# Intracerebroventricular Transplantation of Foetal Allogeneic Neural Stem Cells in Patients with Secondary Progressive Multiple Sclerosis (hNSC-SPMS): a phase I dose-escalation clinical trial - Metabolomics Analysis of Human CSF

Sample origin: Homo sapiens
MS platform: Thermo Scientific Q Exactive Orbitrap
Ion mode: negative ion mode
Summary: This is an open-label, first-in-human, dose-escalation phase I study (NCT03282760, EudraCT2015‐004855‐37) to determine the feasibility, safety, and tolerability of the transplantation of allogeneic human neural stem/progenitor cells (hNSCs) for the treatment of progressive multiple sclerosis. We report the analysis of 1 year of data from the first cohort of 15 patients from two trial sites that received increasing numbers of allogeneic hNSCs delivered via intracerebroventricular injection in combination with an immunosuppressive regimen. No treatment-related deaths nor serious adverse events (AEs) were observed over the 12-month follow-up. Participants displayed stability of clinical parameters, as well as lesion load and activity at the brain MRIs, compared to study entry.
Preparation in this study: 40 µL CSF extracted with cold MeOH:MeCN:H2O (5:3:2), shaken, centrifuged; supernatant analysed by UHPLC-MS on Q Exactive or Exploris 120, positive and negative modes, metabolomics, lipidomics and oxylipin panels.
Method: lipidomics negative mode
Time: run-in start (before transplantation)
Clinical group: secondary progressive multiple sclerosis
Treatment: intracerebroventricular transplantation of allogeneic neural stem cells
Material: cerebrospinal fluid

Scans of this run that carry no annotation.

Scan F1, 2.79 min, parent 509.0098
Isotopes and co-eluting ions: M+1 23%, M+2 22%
89.0414  0.16
215.0061  0.04
225.0534  0.04
274.9202  0.04
342.9615  0.05
371.8105  0.04
373.0639  0.19
418.9601  1.00
449.0436  0.11

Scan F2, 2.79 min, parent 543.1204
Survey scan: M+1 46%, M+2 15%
89.0413  0.78
100.1294  0.15
236.9981  0.17
265.0425  0.22
267.7292  0.16
281.0156  0.24
371.0659  1.00
443.0706  0.18
461.1129  0.26

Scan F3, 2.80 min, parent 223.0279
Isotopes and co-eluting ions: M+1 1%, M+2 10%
74.9893  0.05
93.0000  0.02
149.0081  0.03
206.9969  0.02
223.0279  1.00

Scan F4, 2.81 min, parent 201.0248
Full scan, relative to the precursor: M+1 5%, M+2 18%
59.0124  1.00
157.0349  0.04
159.0140  0.06
201.0250  0.13

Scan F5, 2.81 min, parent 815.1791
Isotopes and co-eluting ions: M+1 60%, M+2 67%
89.0414  0.76
117.0108  0.20
490.9989  1.00
627.0747  0.23

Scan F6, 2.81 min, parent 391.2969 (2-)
59.0124  0.33
60.0158  0.08
61.0167  0.04
96.6992  0.04
98.3482  0.04
127.3425  0.04
149.0075  0.04
179.0629  0.04
206.5875  0.04
208.9757  0.11
209.9767  0.07
210.9729  0.23
216.6488  0.04
268.9617  0.06
282.9948  0.15
283.9959  0.08
284.9930  0.62
299.0264  0.22
300.0278  0.15
301.0242  1.00
303.0045  0.07
375.0431  0.07

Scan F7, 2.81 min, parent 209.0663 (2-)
58.8267  0.02
83.6401  0.03
95.3988  0.03
149.0084  1.00
161.8233  0.03
167.0194  0.04
180.9111  0.03

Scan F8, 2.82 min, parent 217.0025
59.0124  1.00
132.9807  0.03
145.1771  0.02
174.9917  0.43
217.0028  0.14

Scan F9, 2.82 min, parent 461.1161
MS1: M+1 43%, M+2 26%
89.0414  0.87
149.0089  0.01
223.0277  0.03
236.1565  0.01
264.9850  0.04
281.0160  0.28
282.9952  0.07
299.0253  0.01
339.0033  0.17
355.0350  0.06
357.0143  0.04
371.0659  1.00
373.0435  0.01
445.0860  0.09
461.1165  0.03

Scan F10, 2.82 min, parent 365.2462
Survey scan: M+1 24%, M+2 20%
69.8124  0.31
79.8673  0.32
124.5419  0.34
182.9416  0.34
256.8071  0.34
283.2643  1.00

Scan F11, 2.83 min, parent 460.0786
89.0413  0.87
223.0297  0.03
281.0157  0.31
282.9947  0.08
339.0037  0.15
355.0352  0.09
371.0657  1.00
445.0827  0.11

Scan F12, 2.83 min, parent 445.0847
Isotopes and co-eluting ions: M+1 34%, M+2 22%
59.0124  0.01
73.0101  0.01
89.0414  1.00
163.0604  0.02
264.9852  0.03
282.9956  0.11
339.0040  0.10
355.0347  0.43
357.0134  0.08
445.0849  0.44

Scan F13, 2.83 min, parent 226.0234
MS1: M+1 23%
60.9732  0.02
66.9379  0.02
133.9554  0.03
150.0082  0.04
167.1306  0.03
183.0310  0.02
209.9926  0.03
226.0259  1.00

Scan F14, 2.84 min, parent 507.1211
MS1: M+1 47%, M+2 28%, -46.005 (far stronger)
89.0414  0.57
208.1802  0.04
256.9320  0.05
281.0159  0.18
299.0257  0.09
339.0026  0.16
355.0360  0.06
371.0663  1.00
387.6959  0.05
390.9073  0.05
394.7556  0.04
445.0879  0.07
461.1152  0.14

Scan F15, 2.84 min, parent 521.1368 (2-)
59.0124  0.41
89.0414  0.87
149.0085  0.04
266.9640  0.05
281.0151  0.13
282.9952  0.23
299.0261  0.14
339.0045  0.10
340.9828  1.00
342.9630  0.08
355.0333  0.06
357.0153  0.05
371.0663  0.89
398.9700  0.13
415.0015  0.27
416.9813  0.03
431.0331  0.52
445.0880  0.07
449.0448  0.08
461.1161  0.10
466.1469  0.03
505.0483  0.08

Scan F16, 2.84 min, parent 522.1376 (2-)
59.0123  0.45
89.0413  1.00
90.0408  0.13
281.0156  0.12
282.0167  0.15
282.9954  0.13
283.9958  0.21
299.0261  0.07
300.0279  0.15
340.9827  0.41
341.9828  1.00
343.9608  0.08
371.0666  0.30
372.0663  0.83
399.9705  0.16
415.0021  0.07
416.0014  0.31
431.0334  0.11
432.0332  0.55
446.0854  0.09
462.1173  0.12
506.0534  0.08

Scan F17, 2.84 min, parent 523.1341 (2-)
59.0124  0.49
89.0413  1.00
90.0408  0.09
91.0382  0.18
282.9946  0.12
283.9966  0.12
284.9932  0.15
301.0252  0.13
340.9797  0.32
341.9819  0.19
342.9838  0.84
344.9609  0.12
371.0659  0.13
372.0670  0.14
373.0639  0.80
400.9681  0.16
416.9995  0.31
433.0304  0.49
447.0829  0.12
451.0284  0.16
463.1154  0.12
507.0510  0.08

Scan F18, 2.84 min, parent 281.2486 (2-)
52.2929  0.08
59.1886  0.06
79.0125  0.07
79.2998  0.07
79.3588  0.07
81.3255  0.08
87.2354  0.08
116.4768  0.10
119.5084  0.08
120.7179  0.08
122.1518  0.08
255.4936  0.09
275.4048  0.08
281.2487  1.00

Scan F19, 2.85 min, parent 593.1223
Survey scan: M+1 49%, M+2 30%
51.0435  0.04
56.0461  0.04
89.0414  1.00
95.9183  0.05
175.8715  0.04
340.9832  0.25
413.0226  0.09
414.9973  0.07
431.0345  0.11
570.1786  0.06
593.1205  0.29

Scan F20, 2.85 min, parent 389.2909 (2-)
59.0124  0.94
81.1845  0.01
87.3437  0.01
89.0413  0.02
104.4593  0.01
149.0085  0.04
151.0052  0.03
165.0397  0.04
167.0359  0.02
208.9758  0.38
264.9858  0.01
266.9644  0.11
281.0163  0.02
282.9951  0.69
283.9953  0.03
299.0265  1.00
300.0278  0.05
301.0062  0.08
317.0368  0.02
357.0145  0.03
373.0439  0.06
405.6021  0.01

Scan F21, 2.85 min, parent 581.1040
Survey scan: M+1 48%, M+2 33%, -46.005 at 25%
59.0124  0.27
61.9608  0.08
89.0414  0.29
106.0903  0.08
282.0066  0.09
282.9957  0.29
299.0275  0.37
340.9821  0.65
415.0048  0.14
431.0325  0.25
490.9998  1.00
491.1899  0.11
521.0839  0.76

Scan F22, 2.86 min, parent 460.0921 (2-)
51.2277  0.02
52.9930  0.02
54.0466  0.02
62.7396  0.02
75.2771  0.03
87.9437  0.03
89.0414  0.86
223.0286  0.04
229.5357  0.03
264.9839  0.04
281.0161  0.30
282.9959  0.06
285.1256  0.03
296.7971  0.03
304.8311  0.04
339.0047  0.13
345.6852  0.04
355.0360  0.06
371.0658  1.00
375.0221  0.04
445.0846  0.11
466.6393  0.03

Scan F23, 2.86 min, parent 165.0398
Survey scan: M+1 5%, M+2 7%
74.9893  0.08
91.0206  0.05
92.9999  0.05
149.0085  1.00
150.0080  0.02
165.0399  0.15

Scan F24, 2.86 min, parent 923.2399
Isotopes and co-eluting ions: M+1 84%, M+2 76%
89.0414  0.41
147.8833  0.01
208.9761  0.01
223.0286  0.02
281.0152  0.17
281.0424  0.02
282.9956  0.06
299.0266  0.10
339.0038  0.09
355.0343  0.05
371.0659  1.00
373.0414  0.01
389.0758  0.02
445.0843  0.09
459.1800  0.01
461.1161  0.31
593.1216  0.03
675.4706  0.01
728.7271  0.01

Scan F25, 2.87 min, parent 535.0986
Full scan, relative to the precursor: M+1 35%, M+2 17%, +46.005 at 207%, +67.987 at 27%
89.0414  1.00
325.3799  0.09
355.0348  0.20
375.1645  0.09
445.0842  0.55
535.0977  0.25

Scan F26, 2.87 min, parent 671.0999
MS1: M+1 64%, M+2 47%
89.0416  0.02
253.0518  0.01
490.9995  1.00

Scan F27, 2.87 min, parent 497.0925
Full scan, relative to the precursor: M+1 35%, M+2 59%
87.9397  0.85
251.8098  1.00
260.0256  0.85
477.3675  0.99

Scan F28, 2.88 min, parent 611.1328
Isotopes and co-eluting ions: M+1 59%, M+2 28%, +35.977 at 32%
89.0413  0.34
98.1037  0.07
190.7838  0.08
282.9953  0.14
297.9597  0.08
340.9833  0.88
342.9612  0.10
365.8773  0.09
398.9703  0.11
415.0015  0.26
431.0320  0.36
521.0825  1.00

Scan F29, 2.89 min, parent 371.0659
73.0102  0.02
89.0414  1.00
149.0082  0.04
223.0279  0.08
264.9843  0.05
281.0160  0.20
282.9961  0.05
299.0276  0.02
339.0033  0.12
355.0356  0.02
371.0658  0.18

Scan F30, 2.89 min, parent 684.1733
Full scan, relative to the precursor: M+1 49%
89.0414  1.00
176.7909  0.17
186.7937  0.17
340.9807  0.24
463.7245  0.21
594.1212  0.70

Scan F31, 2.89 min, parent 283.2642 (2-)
59.0122  0.01
74.9893  0.04
92.9999  0.03
149.0081  0.03
206.9965  0.02
223.0279  1.00
241.0376  0.02
283.2643  0.85

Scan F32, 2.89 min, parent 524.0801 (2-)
59.0124  0.60
61.9869  0.40
89.0414  0.98
90.0407  0.13
91.0382  0.21
284.9927  0.13
300.0291  0.09
301.0231  0.10
341.9867  0.26
342.9812  0.37
343.9821  0.49
372.0689  0.15
373.0654  0.33
374.0633  0.79
400.9702  0.11
401.9691  0.13
418.0032  0.11
433.0294  0.19
434.0300  0.39
448.0845  0.11
464.1152  0.22
524.0818  1.00

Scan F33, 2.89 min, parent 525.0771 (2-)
59.0124  0.73
61.7016  0.17
61.9869  0.59
67.5607  0.16
78.4807  0.17
78.6427  0.19
84.7713  0.18
89.0414  1.00
91.0380  0.36
97.3976  0.18
97.7893  0.19
111.5495  0.19
142.7623  0.20
167.7604  0.19
185.4027  0.19
301.0258  0.18
342.9798  0.57
344.9780  0.55
375.0622  0.53
418.9993  0.27
435.0270  0.46
525.0798  0.93

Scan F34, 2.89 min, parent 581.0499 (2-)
51.3801  0.09
53.4839  0.08
53.8026  0.07
59.0123  0.17
73.5268  0.08
76.6695  0.10
87.4367  0.09
89.0415  0.38
100.2712  0.11
109.9278  0.10
112.3178  0.09
147.5670  0.09
180.5954  0.10
219.8474  0.11
282.9958  0.13
299.0265  0.16
340.9823  0.71
415.0008  0.20
431.0327  0.29
449.0513  0.11
491.0006  1.00
521.0819  0.85

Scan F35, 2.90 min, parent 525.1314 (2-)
59.0124  0.77
61.9869  0.53
76.9403  0.15
88.4766  0.19
89.0415  1.00
91.0384  0.24
103.2022  0.18
183.1088  0.20
209.6782  0.18
284.9868  0.22
302.0845  0.17
306.7552  0.21
342.9808  0.65
343.9817  0.24
344.9824  0.50
373.0657  0.45
374.0659  0.27
375.0598  0.87
430.3727  0.23
433.0305  0.21
435.0265  0.49

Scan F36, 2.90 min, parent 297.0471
74.9894  0.04
89.0414  0.02
93.0001  0.02
149.0085  0.68
168.8459  0.01
187.9366  0.01
223.0282  0.03
243.7627  0.01
264.9845  0.47
281.0157  0.28
282.9952  0.06
297.0471  1.00

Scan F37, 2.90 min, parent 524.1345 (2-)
59.0124  0.69
61.9868  0.44
89.0414  1.00
90.0408  0.07
91.0383  0.13
240.5063  0.08
284.9918  0.09
317.8577  0.07
341.9848  0.29
342.9814  0.40
343.9808  0.57
345.9597  0.10
372.0664  0.21
373.0629  0.34
374.0644  0.75
401.9679  0.14
417.9980  0.29
433.0286  0.13
434.0299  0.51
448.0816  0.12
464.1138  0.16
539.1690  0.11

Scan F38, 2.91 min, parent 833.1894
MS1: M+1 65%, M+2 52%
66.9280  0.24
89.0413  1.00
138.1514  0.27
171.8243  0.27
340.9849  0.50
452.4334  0.30
475.2079  0.29
490.9959  0.92
501.7249  0.31
535.3195  0.32

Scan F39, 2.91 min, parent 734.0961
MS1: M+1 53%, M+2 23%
61.9870  1.00
104.0549  0.11
389.3715  0.13
605.7035  0.10

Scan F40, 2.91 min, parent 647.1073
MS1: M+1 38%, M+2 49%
66.0835  0.20
78.9798  0.20
118.0012  0.27
154.9977  0.24
325.6626  0.23
351.7400  0.23
399.6729  0.22
521.0826  1.00

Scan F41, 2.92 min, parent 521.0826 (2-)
59.0124  0.41
89.0414  0.81
266.9640  0.04
268.9446  0.05
281.0166  0.19
282.9950  0.26
299.0262  0.21
339.0040  0.11
340.9410  0.05
340.9825  1.00
342.9628  0.08
355.0341  0.05
357.0193  0.04
371.0659  0.87
398.9707  0.14
415.0007  0.23
431.0323  0.50
445.0853  0.10
449.0405  0.06
461.1166  0.09
505.0515  0.09
521.0834  0.77

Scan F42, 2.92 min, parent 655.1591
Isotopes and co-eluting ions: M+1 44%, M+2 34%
66.9675  0.18
91.0206  1.00
165.0394  0.46
223.0286  0.37
244.9290  0.19
252.7274  0.20
354.7996  0.21
399.4688  0.22
420.4293  0.22
474.0411  0.22
487.9440  0.23
528.9244  0.26
565.0162  0.35
647.0977  0.21

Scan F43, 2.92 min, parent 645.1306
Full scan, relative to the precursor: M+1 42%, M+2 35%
64.7640  0.74
78.4046  1.00
106.2061  0.96
185.3834  0.94
365.0027  0.98

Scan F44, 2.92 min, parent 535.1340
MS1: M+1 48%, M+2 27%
55.9788  0.07
89.0413  1.00
224.2777  0.08
263.0547  0.10
282.9926  0.10
311.3766  0.10
339.0037  0.12
339.2568  0.09
355.0351  0.32
445.0844  0.84
528.1630  0.09

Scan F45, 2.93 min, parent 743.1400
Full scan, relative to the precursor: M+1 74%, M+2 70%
64.9294  0.05
89.0413  0.71
223.0272  0.07
350.9781  0.06
490.9999  1.00
491.0659  0.10
563.0381  0.12
565.0233  0.14
653.0892  0.38

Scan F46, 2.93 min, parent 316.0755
61.9627  0.03
65.0582  0.02
70.0646  0.02
74.9893  0.10
75.9889  0.05
76.9861  0.07
91.0207  1.00
92.0194  0.29
92.0245  0.09
93.0000  0.17
93.0176  0.36
94.9970  0.05
157.1601  0.03

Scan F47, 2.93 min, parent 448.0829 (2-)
52.2693  0.11
53.1414  0.10
59.2544  0.11
89.0414  1.00
90.0407  0.21
91.0382  0.19
120.0069  0.15
142.6259  0.13
327.4273  0.15
351.6979  0.16
357.0234  0.14
358.0305  0.26
364.3696  0.15
448.0821  0.45

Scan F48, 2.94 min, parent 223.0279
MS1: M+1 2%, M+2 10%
74.9893  0.06
93.0000  0.03
149.0088  0.03
206.9964  0.02
223.0279  1.00

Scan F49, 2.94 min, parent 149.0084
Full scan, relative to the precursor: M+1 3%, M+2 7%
74.9893  0.07
92.9999  0.06
149.0085  1.00

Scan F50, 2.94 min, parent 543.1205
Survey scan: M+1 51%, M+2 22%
56.9246  0.11
85.0953  0.12
89.0414  0.77
104.1418  0.12
281.0170  0.25
371.0664  1.00

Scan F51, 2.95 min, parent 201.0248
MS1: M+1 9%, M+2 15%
59.0124  1.00
157.0345  0.06
159.0136  0.06
201.0249  0.10

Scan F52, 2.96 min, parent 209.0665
59.0123  0.02
74.9894  0.04
79.8995  0.02
91.0993  0.02
92.9998  0.03
98.9702  0.02
119.0846  0.02
128.1480  0.02
137.1221  0.02
149.0085  1.00
150.9880  0.02
167.0188  0.04

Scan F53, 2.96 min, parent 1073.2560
89.0415  0.08
190.8492  0.07
340.9826  0.21
431.0334  0.10
521.0835  1.00

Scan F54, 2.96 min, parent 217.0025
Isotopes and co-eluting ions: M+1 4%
59.0124  1.00
67.0049  0.02
174.9917  0.38
217.0028  0.15

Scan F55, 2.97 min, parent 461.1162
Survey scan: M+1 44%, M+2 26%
58.9530  0.01
89.0414  0.78
128.0502  0.01
129.9616  0.02
223.0278  0.03
264.9851  0.04
268.2496  0.02
281.0158  0.27
282.9953  0.05
299.0262  0.02
339.0029  0.16
355.0355  0.05
357.0129  0.03
371.0660  1.00
415.1127  0.02
445.0836  0.08
455.4236  0.02
461.1143  0.03

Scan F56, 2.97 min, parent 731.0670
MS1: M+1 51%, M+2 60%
51.0371  0.44
53.9101  0.46
89.0419  0.66
358.1072  0.68
390.2226  0.67
550.9703  0.66
659.0379  1.00

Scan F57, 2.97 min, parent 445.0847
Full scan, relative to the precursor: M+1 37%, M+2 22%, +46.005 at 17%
73.0099  0.02
89.0414  1.00
163.0606  0.02
264.9841  0.03
282.9953  0.11
301.0062  0.01
339.0034  0.09
355.0348  0.40
357.0146  0.06
413.0226  0.01
445.0853  0.42

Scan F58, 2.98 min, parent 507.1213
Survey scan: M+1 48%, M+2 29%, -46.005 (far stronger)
89.0413  0.71
169.9924  0.13
281.0167  0.20
281.9916  0.16
282.9944  0.21
371.0660  1.00
461.1169  0.20
504.5924  0.14

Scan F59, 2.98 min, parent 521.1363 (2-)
59.0123  0.05
89.0414  0.48
93.6517  0.02
102.3051  0.01
103.6126  0.02
109.8540  0.01
112.3787  0.01
149.0081  0.04
173.2119  0.02
266.9633  0.04
268.9437  0.02
282.9950  0.19
340.9826  1.00
342.9624  0.10
371.0663  0.13
398.9706  0.13
415.0013  0.28
431.0327  0.47
433.0129  0.05
449.0438  0.07
493.4496  0.02
505.0516  0.09

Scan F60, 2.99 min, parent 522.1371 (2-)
59.0123  0.06
89.0414  0.59
90.0407  0.07
164.3781  0.03
267.9630  0.03
282.0134  0.03
282.9951  0.14
283.9949  0.13
340.9827  0.44
341.9830  1.00
342.9622  0.03
343.9623  0.11
372.0670  0.13
398.9696  0.05
399.9709  0.19
415.0010  0.06
416.0013  0.27
431.0331  0.11
432.0337  0.54
450.0443  0.08
452.1212  0.03
506.0529  0.10

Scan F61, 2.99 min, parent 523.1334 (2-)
59.0124  0.05
89.0414  0.57
91.0383  0.07
282.9940  0.11
283.9950  0.05
284.9918  0.14
340.9823  0.34
341.9830  0.21
342.9811  1.00
344.9614  0.10
373.0656  0.09
398.9713  0.03
400.9698  0.16
415.0039  0.04
416.0020  0.04
417.0003  0.30
431.0314  0.05
432.0333  0.07
433.0304  0.61
435.0068  0.04
451.0407  0.10
507.0493  0.13

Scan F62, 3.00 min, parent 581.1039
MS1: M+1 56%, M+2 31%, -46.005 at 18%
59.0123  0.08
89.0413  0.40
94.9282  0.07
140.9600  0.07
257.1227  0.06
278.1644  0.06
282.9954  0.15
340.9825  0.97
342.9624  0.18
398.9709  0.10
415.0028  0.28
431.0339  0.33
449.0425  0.08
491.0002  0.67
521.0826  1.00

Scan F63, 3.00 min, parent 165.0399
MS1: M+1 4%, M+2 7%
74.9893  0.07
91.0207  0.04
93.0000  0.05
149.0085  1.00
150.0082  0.02
165.0399  0.16
